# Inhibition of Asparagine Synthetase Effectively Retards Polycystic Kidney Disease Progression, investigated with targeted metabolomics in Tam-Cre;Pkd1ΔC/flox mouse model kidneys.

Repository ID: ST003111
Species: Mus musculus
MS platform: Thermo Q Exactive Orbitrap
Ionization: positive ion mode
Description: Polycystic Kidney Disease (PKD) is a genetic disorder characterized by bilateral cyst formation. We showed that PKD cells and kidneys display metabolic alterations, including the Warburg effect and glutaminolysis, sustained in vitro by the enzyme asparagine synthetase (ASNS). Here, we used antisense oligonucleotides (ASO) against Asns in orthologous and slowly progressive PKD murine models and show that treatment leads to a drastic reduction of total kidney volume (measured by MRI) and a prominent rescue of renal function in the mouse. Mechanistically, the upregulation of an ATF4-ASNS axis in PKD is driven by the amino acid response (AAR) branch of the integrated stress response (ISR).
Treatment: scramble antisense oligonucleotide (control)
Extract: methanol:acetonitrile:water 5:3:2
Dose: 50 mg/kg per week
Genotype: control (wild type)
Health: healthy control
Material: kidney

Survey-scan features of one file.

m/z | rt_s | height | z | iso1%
284.099 | 53 | 2.6e5 | 1 | 14
322.107 | 53 | 1.5e5 | - | -
152.057 | 53 | 8.0e4 | - | -
208.064 | 53 | 7.0e4 | - | -
189.123 | 53 | 6.5e4 | - | -
186.993 | 53 | 1.7e5 | - | -
204.087 | 53 | 1.4e5 | - | -
405.009 | 54 | 4.1e5 | 1 | 12
291.070 | 54 | 1.9e5 | - | -
609.093 | 54 | 9.4e4 | - | -
214.004 | 54 | 1.5e5 | - | -
144.982 | 54 | 1.2e5 | - | -
190.988 | 54 | 2.7e5 | - | -
170.982 | 54 | 1.5e5 | - | -
249.054 | 54 | 1.1e5 | - | -
244.998 | 54 | 7.2e4 | - | -
662.008 | 54 | 6.6e4 | - | -
86.097 | 55 | 5.8e5 | - | -
99.014 | 55 | 3.9e5 | - | -
213.980 | 55 | 1.4e5 | - | -
619.974 | 55 | 7.3e4 | - | -
126.972 | 55 | 2.2e5 | - | -
630.071 | 56 | 7.9e4 | - | -
168.013 | 56 | 6.6e4 | - | -
99.014 | 56 | 3.9e5 | - | -
176.038 | 57 | 2.7e5 | - | -
589.044 | 57 | 6.8e4 | - | -
661.000 | 57 | 6.9e4 | - | -
99.014 | 59 | 4.0e5 | - | -
90.526 | 60 | 9.6e5 | - | -
276.144 | 60 | 1.0e5 | - | -
111.020 | 60 | 1.2e6 | - | -
162.058 | 60 | 1.1e6 | - | -
162.058 | 61 | 1.3e6 | - | -
464.081 | 62 | 2.6e5 | 1 | 16
163.062 | 62 | 9.0e4 | - | -
99.512 | 62 | 1.9e6 | - | -
110.020 | 62 | 1.6e6 | - | -
145.032 | 62 | 1.1e5 | - | -
91.006 | 63 | 1.4e5 | - | -
218.139 | 63 | 1.5e6 | 1 | 11
130.008 | 63 | 8.9e4 | - | -
262.165 | 63 | 3.2e5 | 1 | 10
173.078 | 63 | 1.6e5 | - | -
121.065 | 64 | 4.0e5 | - | -
99.014 | 64 | 4.5e5 | - | -
232.980 | 64 | 1.2e5 | - | -
113.528 | 64 | 9.3e4 | - | -
441.189 | 65 | 8.3e4 | 1 | 30
110.020 | 66 | 1.9e6 | - | -
99.014 | 66 | 4.4e5 | - | -
100.011 | 67 | 6.0e5 | - | -
250.093 | 67 | 6.6e4 | - | -
158.003 | 68 | 4.9e5 | - | -
99.531 | 68 | 1.7e5 | - | -
99.512 | 70 | 1.8e6 | - | -
90.526 | 70 | 1.1e6 | - | -
131.082 | 70 | 6.7e4 | - | -
99.014 | 70 | 4.6e5 | - | -
90.009 | 70 | 2.1e5 | - | -
81.521 | 70 | 4.0e5 | - | -
94.045 | 70 | 1.7e5 | - | -
110.020 | 70 | 1.9e6 | - | -
176.013 | 71 | 1.2e5 | - | -
83.536 | 72 | 7.6e4 | - | -
119.086 | 72 | 5.7e5 | - | -
110.020 | 73 | 1.8e6 | - | -
99.014 | 73 | 4.6e5 | - | -
125.986 | 75 | 1.1e5 | - | -
91.028 | 76 | 6.6e4 | - | -
99.512 | 76 | 1.9e6 | - | -
83.086 | 76 | 6.8e4 | - | -
223.064 | 77 | 1.0e5 | - | -
101.096 | 77 | 1.4e5 | - | -
99.512 | 77 | 1.8e6 | - | -
99.512 | 78 | 1.8e6 | - | -
297.082 | 78 | 1.8e5 | - | -
73.532 | 79 | 1.1e5 | - | -
99.014 | 80 | 4.6e5 | - | -
112.528 | 80 | 2.7e5 | - | -
143.959 | 80 | 7.8e4 | - | -
110.020 | 80 | 1.7e6 | - | -
99.014 | 81 | 4.7e5 | - | -
255.376 | 81 | 1.2e5 | - | -
119.528 | 81 | 9.4e4 | - | -
82.537 | 81 | 5.3e5 | - | -
87.081 | 83 | 2.7e5 | - | -
161.970 | 83 | 7.8e4 | - | -
219.080 | 84 | 9.7e4 | - | -
120.081 | 84 | 1.2e5 | - | -
166.086 | 85 | 9.6e5 | 1 | 10
113.060 | 85 | 7.5e4 | - | -
290.160 | 86 | 7.4e4 | - | -
143.040 | 86 | 1.0e5 | - | -
128.904 | 86 | 6.7e4 | - | -
100.014 | 86 | 1.3e5 | - | -
83.038 | 86 | 6.8e4 | - | -
99.512 | 87 | 1.9e6 | - | -
110.020 | 87 | 1.7e6 | - | -
77.999 | 87 | 2.3e5 | - | -
